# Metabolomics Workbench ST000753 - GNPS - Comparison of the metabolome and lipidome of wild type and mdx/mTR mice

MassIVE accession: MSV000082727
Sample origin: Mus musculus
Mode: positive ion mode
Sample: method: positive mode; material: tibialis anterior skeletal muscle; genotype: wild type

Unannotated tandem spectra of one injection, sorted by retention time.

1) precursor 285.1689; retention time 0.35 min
BIG PEAKS [over 20%]: 179.035 177.037 142.082 71.037 88.061
MID-SIZE PEAKS [5 to 20%]: 267.109 155.025 100.037 184.089 267.197 229.097 249.175 267.157 201.115 239.106 105.086 243.122 73.032 141.073 90.059 249.141 124.034

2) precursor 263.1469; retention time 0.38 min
BIG PEAKS [over 20%]: 132.077 112.896
MID-SIZE PEAKS [5 to 20%]: 263.145 114.893 90.056
SMALL PEAKS [up to 5%]: 98.920

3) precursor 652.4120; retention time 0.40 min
BIG PEAKS [over 20%]: 554.696 308.847 456.712 292.877 201.934 284.805 358.739 112.895 332.895 234.915 554.863 207.988 260.762 136.940 593.203
MID-SIZE PEAKS [5 to 20%]: 382.783 316.921 652.414 299.906 472.854 592.066 210.874

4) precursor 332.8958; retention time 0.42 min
BIG PEAKS [over 20%]: 136.940 234.917 332.894

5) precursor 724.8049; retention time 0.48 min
BIG PEAKS [over 20%]: 528.838 724.815 332.893 626.846 234.915 626.817 136.939 444.921 664.842 425.163 626.670 528.873 664.651
MID-SIZE PEAKS [5 to 20%]: 176.873 664.814 626.885 566.677 544.722 425.139 468.822 453.163 222.995

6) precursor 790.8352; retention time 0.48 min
BIG PEAKS [over 20%]: 730.783 512.863 649.521 730.703 605.556 594.866 316.925 387.183 692.857 693.037
MID-SIZE PEAKS [5 to 20%]: 414.890 234.922 332.890 496.894 176.872 730.939 414.908 760.732 730.533 670.716 632.776 632.955

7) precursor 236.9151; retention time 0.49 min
BIG PEAKS [over 20%]: 138.939 136.941 236.917
MID-SIZE PEAKS [5 to 20%]: 176.877
SMALL PEAKS [up to 5%]: 158.997 98.974

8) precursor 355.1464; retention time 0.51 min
BIG PEAKS [over 20%]: 294.931 136.941
MID-SIZE PEAKS [5 to 20%]: 338.217 323.087 257.155 253.089 310.872 114.896 337.183 257.125 295.063 273.059 111.121 174.907 281.104 257.080 205.085 88.118 338.174 305.215
SMALL PEAKS [up to 5%]: 181.069 281.128

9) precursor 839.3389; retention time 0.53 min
BIG PEAKS [over 20%]: 453.167 425.136
MID-SIZE PEAKS [5 to 20%]: 839.343

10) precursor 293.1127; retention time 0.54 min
BIG PEAKS [over 20%]: 293.114 112.895
MID-SIZE PEAKS [5 to 20%]: 244.162 149.026 275.213 226.150 275.199 237.107 145.106 276.165 258.144
SMALL PEAKS [up to 5%]: 208.133 275.096 147.113 258.186 135.077 125.096 95.084 94.942 133.089 99.084 212.098

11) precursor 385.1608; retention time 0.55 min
BIG PEAKS [over 20%]: 385.165
MID-SIZE PEAKS [5 to 20%]: 59.063
SMALL PEAKS [up to 5%]: 300.946 303.122 302.945 286.933 160.902 289.934 218.936 136.940 368.254 303.079 287.127 368.212 325.132 88.113 114.899 105.040 303.139 283.144

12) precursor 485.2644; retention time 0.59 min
BIG PEAKS [over 20%]: 485.265 71.063
MID-SIZE PEAKS [5 to 20%]: 425.128
SMALL PEAKS [up to 5%]: 283.182 99.090 185.018 427.137 284.176 468.146 112.897 387.176
